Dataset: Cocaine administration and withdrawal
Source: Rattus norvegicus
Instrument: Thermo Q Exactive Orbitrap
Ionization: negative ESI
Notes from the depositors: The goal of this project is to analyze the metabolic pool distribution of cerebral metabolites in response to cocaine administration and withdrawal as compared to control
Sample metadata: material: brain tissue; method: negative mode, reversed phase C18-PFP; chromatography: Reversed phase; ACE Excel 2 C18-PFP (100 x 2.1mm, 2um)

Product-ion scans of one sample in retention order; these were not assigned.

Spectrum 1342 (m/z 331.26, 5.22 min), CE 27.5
strong (>30%): 313.33
medium (5-30%): 314.31
weak (<5%): 331.28

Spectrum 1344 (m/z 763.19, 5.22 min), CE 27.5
strong (>30%): 616.51
medium (5-30%): 642.55 701.81
weak (<5%): 629.64 687.59 701.10

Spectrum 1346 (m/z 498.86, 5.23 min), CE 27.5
strong (>30%): 225.08 249.22
medium (5-30%): 250.26 425.43 436.77 437.46 455.43 469.16 479.55 481.36

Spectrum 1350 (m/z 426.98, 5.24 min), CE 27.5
strong (>30%): 213.12 319.27 369.26
medium (5-30%): 320.28 321.31 363.38 368.17 370.13 383.46 407.44

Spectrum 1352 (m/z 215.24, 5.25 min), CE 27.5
strong (>30%): 215.23
medium (5-30%): 196.22

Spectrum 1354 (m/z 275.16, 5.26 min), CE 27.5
strong (>30%): 231.17
medium (5-30%): 177.09 257.19

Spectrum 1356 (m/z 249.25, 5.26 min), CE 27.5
strong (>30%): 205.15
medium (5-30%): 151.10 231.07
weak (<5%): 229.21

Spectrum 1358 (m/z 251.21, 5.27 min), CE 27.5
strong (>30%): 233.25
medium (5-30%): 206.14 232.61 234.28 251.26
weak (<5%): 82.90 182.29 205.24 215.34 231.05

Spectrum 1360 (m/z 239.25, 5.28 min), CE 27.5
strong (>30%): 239.19
medium (5-30%): 221.27
weak (<5%): 222.19 222.82

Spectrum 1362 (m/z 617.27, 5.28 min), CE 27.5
strong (>30%): 241.10 257.20 301.16 315.08 437.15
medium (5-30%): 223.00 302.21 316.14 333.19 438.28

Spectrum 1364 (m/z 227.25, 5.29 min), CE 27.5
strong (>30%): 227.12
weak (<5%): 209.20 210.19

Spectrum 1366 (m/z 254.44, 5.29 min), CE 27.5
strong (>30%): 254.42
medium (5-30%): 197.09 211.39 233.37 234.32 235.51 238.32 239.15
weak (<5%): 85.06

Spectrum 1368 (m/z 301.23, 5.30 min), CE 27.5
strong (>30%): 257.28
weak (<5%): 203.20 283.26

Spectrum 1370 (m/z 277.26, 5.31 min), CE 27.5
strong (>30%): 233.21
medium (5-30%): 179.13 259.21
weak (<5%): 177.07 191.10 234.28 257.20 258.51 260.20 275.23

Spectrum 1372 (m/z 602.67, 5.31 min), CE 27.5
strong (>30%): 257.23 277.14 301.23
medium (5-30%): 258.38 278.19 302.30
weak (<5%): 203.15 233.26 259.65 525.18

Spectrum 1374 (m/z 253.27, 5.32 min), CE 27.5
strong (>30%): 253.24
medium (5-30%): 235.20

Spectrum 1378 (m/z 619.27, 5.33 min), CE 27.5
strong (>30%): 241.04 303.23 314.98 439.14
medium (5-30%): 259.25 304.28 440.25
weak (<5%): 222.98 316.14 332.99

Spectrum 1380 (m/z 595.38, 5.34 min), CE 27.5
strong (>30%): 241.10 279.21 315.06 415.14
medium (5-30%): 222.98 280.19 416.24
weak (<5%): 242.10 316.06 333.12

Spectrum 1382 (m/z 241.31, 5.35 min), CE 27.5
strong (>30%): 241.17
weak (<5%): 223.16 224.25

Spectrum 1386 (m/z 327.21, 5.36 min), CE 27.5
strong (>30%): 283.28
medium (5-30%): 191.17
weak (<5%): 229.21 249.27 309.22

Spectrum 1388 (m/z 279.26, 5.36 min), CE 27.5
strong (>30%): 261.17
medium (5-30%): 262.24 279.27
weak (<5%): 233.11 243.37 259.19

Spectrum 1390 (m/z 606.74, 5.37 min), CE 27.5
strong (>30%): 279.32 303.24
medium (5-30%): 259.17 280.25 304.28
weak (<5%): 205.07 260.38

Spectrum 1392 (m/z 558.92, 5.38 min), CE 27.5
strong (>30%): 329.44 427.45
medium (5-30%): 276.13 279.25 330.29 411.37 465.40 485.28 527.22
weak (<5%): 377.50

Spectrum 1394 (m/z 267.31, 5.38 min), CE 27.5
strong (>30%): 249.20 267.12
medium (5-30%): 250.34
weak (<5%): 82.97 197.40 206.99

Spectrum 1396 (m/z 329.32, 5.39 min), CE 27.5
strong (>30%): 285.25
medium (5-30%): 231.15 311.18
weak (<5%): 251.19 286.17

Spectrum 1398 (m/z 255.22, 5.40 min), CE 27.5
strong (>30%): 255.16
medium (5-30%): 237.15
weak (<5%): 238.17

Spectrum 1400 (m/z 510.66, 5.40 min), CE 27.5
strong (>30%): 281.29
medium (5-30%): 152.99 227.06 282.28
weak (<5%): 283.27 379.05 439.22 491.07 492.54 496.04

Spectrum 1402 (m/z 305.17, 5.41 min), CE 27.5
strong (>30%): 261.27 287.27
medium (5-30%): 285.19 288.18
weak (<5%): 205.31 207.24 219.26 233.25 262.19 303.31

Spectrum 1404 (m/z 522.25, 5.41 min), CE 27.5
strong (>30%): 435.23
medium (5-30%): 436.33
weak (<5%): 152.95 417.22

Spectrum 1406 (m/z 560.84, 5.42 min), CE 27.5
strong (>30%): 281.09 427.50 428.67
medium (5-30%): 274.99 282.49 458.14 515.57 523.14 531.38 532.70

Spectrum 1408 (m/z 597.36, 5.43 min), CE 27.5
strong (>30%): 240.98 281.30 314.97 417.22
medium (5-30%): 282.33 418.19
weak (<5%): 223.10 241.91 316.13 435.26

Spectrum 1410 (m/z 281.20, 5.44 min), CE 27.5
strong (>30%): 263.19 281.35
medium (5-30%): 264.18
weak (<5%): 80.89 97.09 141.13 169.09 198.06 262.15

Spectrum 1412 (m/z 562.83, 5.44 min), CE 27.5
strong (>30%): 281.23 297.42 325.31 519.35 532.41 533.44 544.27 548.70
medium (5-30%): 357.06 429.69

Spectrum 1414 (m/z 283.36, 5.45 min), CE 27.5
strong (>30%): 264.28 283.37
medium (5-30%): 265.17
weak (<5%): 97.04 112.20 142.13 169.09 170.34 183.96 262.99

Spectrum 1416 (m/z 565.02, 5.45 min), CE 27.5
strong (>30%): 281.34 282.26

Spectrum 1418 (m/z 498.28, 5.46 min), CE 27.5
strong (>30%): 301.16
medium (5-30%): 257.23
weak (<5%): 196.06 203.22 214.03 269.22 302.25

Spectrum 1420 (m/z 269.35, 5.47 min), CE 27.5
strong (>30%): 269.22
medium (5-30%): 251.14 252.23
weak (<5%): 238.22 255.08

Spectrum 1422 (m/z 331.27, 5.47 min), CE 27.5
strong (>30%): 287.29 313.26
medium (5-30%): 233.21 288.37 314.38
weak (<5%): 219.29 234.26 295.36 331.31

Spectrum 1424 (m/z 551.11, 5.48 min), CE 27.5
strong (>30%): 268.01 281.33 297.40 396.44 418.05 478.23 521.60 532.63 536.39
medium (5-30%): 466.04

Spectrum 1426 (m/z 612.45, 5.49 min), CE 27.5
strong (>30%): 281.38 478.48 479.47
medium (5-30%): 295.43 298.38 307.48 480.56 579.46 581.33 612.63

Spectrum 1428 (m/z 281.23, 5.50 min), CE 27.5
strong (>30%): 263.21 281.27
medium (5-30%): 264.31
weak (<5%): 126.93 183.08 245.34 261.36

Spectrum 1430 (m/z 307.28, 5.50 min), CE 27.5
strong (>30%): 289.25
medium (5-30%): 290.32
weak (<5%): 94.74 96.89 137.15 261.41 262.38 271.23 287.25 307.35

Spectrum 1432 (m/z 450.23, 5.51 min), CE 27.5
strong (>30%): 253.21
medium (5-30%): 254.19
weak (<5%): 196.07 214.00

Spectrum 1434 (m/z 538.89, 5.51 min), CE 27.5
strong (>30%): 255.26 336.45 337.50 405.31 450.42 477.24 505.41 507.52
medium (5-30%): 281.34 299.41

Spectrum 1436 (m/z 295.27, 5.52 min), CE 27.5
strong (>30%): 277.27
medium (5-30%): 177.07 237.18 278.23 295.20
weak (<5%): 168.98 190.30 197.21 223.06 239.12

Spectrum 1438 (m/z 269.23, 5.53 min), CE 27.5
strong (>30%): 269.36
medium (5-30%): 251.24
weak (<5%): 252.25

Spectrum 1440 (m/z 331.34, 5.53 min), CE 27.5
strong (>30%): 313.32
medium (5-30%): 314.27
weak (<5%): 331.30

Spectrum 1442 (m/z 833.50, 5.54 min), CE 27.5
strong (>30%): 255.28 391.21 553.30
medium (5-30%): 240.98 279.17 554.39 571.29 577.36 699.56 770.07

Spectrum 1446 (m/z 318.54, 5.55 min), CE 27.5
strong (>30%): 298.53
medium (5-30%): 297.55 299.52 318.44
weak (<5%): 159.21 192.14 285.49

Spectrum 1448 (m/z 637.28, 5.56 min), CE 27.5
strong (>30%): 295.32 318.57 505.45 506.38
medium (5-30%): 296.18 317.65 319.62 378.47 604.66 637.47

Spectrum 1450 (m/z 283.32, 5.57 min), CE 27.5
strong (>30%): 265.30 283.23
weak (<5%): 237.18 263.19 266.47

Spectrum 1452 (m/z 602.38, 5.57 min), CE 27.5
strong (>30%): 283.41 295.10 318.55 455.32 540.39
medium (5-30%): 317.52 338.73 545.53 558.57 584.55

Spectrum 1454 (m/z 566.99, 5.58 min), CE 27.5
strong (>30%): 311.09 312.81 313.48 336.46 339.52 505.66 525.56 535.62 549.51 565.14

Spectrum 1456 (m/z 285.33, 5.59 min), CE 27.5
strong (>30%): 266.33
medium (5-30%): 285.37
weak (<5%): 137.02 267.28

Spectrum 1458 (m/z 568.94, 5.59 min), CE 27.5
strong (>30%): 283.41
medium (5-30%): 284.27

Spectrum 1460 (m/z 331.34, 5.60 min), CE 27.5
strong (>30%): 313.29
medium (5-30%): 314.26
weak (<5%): 331.30

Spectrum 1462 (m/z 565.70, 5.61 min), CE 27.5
strong (>30%): 364.50 534.64 535.54
medium (5-30%): 235.15 311.43 336.51 337.49 516.56 532.55 533.78

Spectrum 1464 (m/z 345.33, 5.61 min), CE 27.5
strong (>30%): 313.32
medium (5-30%): 314.25 331.30
weak (<5%): 327.38 332.29

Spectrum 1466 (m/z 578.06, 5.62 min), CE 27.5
strong (>30%): 431.24 516.24
medium (5-30%): 457.36
weak (<5%): 502.33 503.31

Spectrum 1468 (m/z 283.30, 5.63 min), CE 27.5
strong (>30%): 265.32 266.39 283.35
weak (<5%): 210.05

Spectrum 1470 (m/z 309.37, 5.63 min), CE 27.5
strong (>30%): 291.28 309.26
medium (5-30%): 96.96 197.47 292.27
weak (<5%): 167.19 179.10 264.36 279.85 281.41

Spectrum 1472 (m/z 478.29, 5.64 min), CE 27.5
strong (>30%): 281.22
weak (<5%): 214.08

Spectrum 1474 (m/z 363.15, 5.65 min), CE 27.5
strong (>30%): 271.22 289.15

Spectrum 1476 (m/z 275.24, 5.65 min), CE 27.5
strong (>30%): 231.19
medium (5-30%): 177.22 257.24

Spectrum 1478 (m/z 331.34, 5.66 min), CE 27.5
strong (>30%): 313.30
medium (5-30%): 314.30
weak (<5%): 331.26

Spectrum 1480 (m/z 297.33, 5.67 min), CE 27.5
strong (>30%): 279.16 297.11
medium (5-30%): 183.08 253.42 280.11
weak (<5%): 150.89 184.05 211.68 233.12 242.25

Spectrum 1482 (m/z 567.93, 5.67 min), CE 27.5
strong (>30%): 407.25
medium (5-30%): 536.52
weak (<5%): 338.48 340.31 433.15 477.54 478.38 518.55 534.46 549.52

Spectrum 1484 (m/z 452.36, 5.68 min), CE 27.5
strong (>30%): 255.23
medium (5-30%): 256.24
weak (<5%): 196.05 214.00

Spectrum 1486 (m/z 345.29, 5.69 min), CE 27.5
strong (>30%): 313.34
medium (5-30%): 314.30
weak (<5%): 327.32 331.29 332.43

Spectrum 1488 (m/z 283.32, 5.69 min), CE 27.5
strong (>30%): 265.19 283.30
medium (5-30%): 83.18 174.00 187.19 204.29 239.16 252.96 264.10 266.20

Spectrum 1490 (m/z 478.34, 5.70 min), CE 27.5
strong (>30%): 281.30
weak (<5%): 195.96 282.27

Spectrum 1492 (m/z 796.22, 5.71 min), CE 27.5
strong (>30%): 476.34 680.39 731.21 749.19 750.23 775.25
medium (5-30%): 536.43 698.51 732.36 733.43

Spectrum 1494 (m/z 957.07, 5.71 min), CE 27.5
strong (>30%): 478.24
medium (5-30%): 281.25

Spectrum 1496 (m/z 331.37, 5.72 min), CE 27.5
strong (>30%): 313.24
medium (5-30%): 314.32
weak (<5%): 331.23

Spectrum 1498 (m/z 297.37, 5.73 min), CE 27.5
strong (>30%): 279.25 297.26
medium (5-30%): 155.28 280.52 295.44
weak (<5%): 96.90 183.42 189.14 205.07 238.16

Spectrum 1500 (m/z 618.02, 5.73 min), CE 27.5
strong (>30%): 457.31 470.13 542.25 555.58 599.58 600.52
medium (5-30%): 255.44 278.94 556.55 588.49

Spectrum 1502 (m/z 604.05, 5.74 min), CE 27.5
strong (>30%): 457.31 542.31
medium (5-30%): 483.27
weak (<5%): 285.32 484.31 528.29 541.66

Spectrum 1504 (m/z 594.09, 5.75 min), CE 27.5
strong (>30%): 433.27
medium (5-30%): 311.33 326.22 336.31 364.39 367.43 392.39 459.26 560.57 562.70

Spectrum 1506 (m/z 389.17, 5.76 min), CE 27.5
strong (>30%): 297.23 315.20
weak (<5%): 147.15 271.33

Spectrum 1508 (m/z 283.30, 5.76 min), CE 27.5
strong (>30%): 174.06 265.19
medium (5-30%): 82.94 135.01 158.99 187.24 189.07 199.14 263.07 266.18

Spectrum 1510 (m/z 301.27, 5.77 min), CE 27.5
strong (>30%): 257.32
medium (5-30%): 203.04
weak (<5%): 163.18 283.31

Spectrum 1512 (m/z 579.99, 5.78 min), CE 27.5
strong (>30%): 433.34
medium (5-30%): 459.33 518.41
weak (<5%): 504.33

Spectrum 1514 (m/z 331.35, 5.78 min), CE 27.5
strong (>30%): 313.37
medium (5-30%): 314.33
weak (<5%): 331.22

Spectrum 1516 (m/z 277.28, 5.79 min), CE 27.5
strong (>30%): 233.22 259.14
medium (5-30%): 179.15
weak (<5%): 191.10 205.04 234.16 257.32 260.16 275.24

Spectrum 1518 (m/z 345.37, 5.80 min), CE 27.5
strong (>30%): 313.24
medium (5-30%): 314.34
weak (<5%): 327.34 331.30

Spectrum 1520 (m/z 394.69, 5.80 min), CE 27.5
strong (>30%): 338.20 351.07 363.35 366.40 377.37
medium (5-30%): 333.41 350.32 365.36 393.14 394.48

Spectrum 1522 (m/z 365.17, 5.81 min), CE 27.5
strong (>30%): 273.16 291.16

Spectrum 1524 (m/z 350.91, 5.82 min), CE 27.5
strong (>30%): 233.14 277.23
medium (5-30%): 259.15 335.19 336.24
weak (<5%): 337.22

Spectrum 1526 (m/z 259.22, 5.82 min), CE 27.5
strong (>30%): 82.91 97.01 108.92 231.03 239.13
medium (5-30%): 145.98 159.06 163.12 203.21 241.19

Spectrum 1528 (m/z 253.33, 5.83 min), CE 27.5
strong (>30%): 235.28 253.21
medium (5-30%): 209.16
weak (<5%): 177.07 196.13 220.03 226.29 233.09 236.38 237.97

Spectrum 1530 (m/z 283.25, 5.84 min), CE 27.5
strong (>30%): 265.18 283.28
medium (5-30%): 135.11 174.25 187.14 191.20 199.34 251.18 264.21 266.32

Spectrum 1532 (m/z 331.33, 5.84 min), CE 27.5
strong (>30%): 313.26
medium (5-30%): 314.29
weak (<5%): 331.28

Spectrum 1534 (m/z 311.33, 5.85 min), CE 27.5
strong (>30%): 293.26
medium (5-30%): 182.98 294.41 311.40
weak (<5%): 132.99 168.24 170.10 184.08 196.99 255.47

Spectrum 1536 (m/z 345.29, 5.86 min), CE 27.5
strong (>30%): 313.30
medium (5-30%): 314.28
weak (<5%): 331.27 332.33

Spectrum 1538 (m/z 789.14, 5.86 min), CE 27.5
strong (>30%): 699.82 700.54
medium (5-30%): 417.24 418.35 701.42 702.41
weak (<5%): 281.36 282.37 435.33 436.33

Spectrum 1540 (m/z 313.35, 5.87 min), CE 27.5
strong (>30%): 294.23 295.13
medium (5-30%): 269.58 296.40 313.52
weak (<5%): 183.17 227.14 239.24 297.01 298.01

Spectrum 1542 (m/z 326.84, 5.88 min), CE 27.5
strong (>30%): 309.14
medium (5-30%): 183.15 184.00 283.30 325.24
weak (<5%): 185.00 281.22 282.14 295.32 311.46

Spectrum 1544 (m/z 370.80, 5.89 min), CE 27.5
strong (>30%): 326.20 352.19 353.34 354.39
medium (5-30%): 311.37 312.20 313.19 351.19 355.44 369.28

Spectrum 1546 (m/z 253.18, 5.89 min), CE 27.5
strong (>30%): 253.22
medium (5-30%): 235.17 236.25
weak (<5%): 80.97 94.93 97.09 110.90 209.05 217.15 233.22

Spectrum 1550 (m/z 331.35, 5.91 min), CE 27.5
strong (>30%): 313.27
medium (5-30%): 314.29
weak (<5%): 331.28
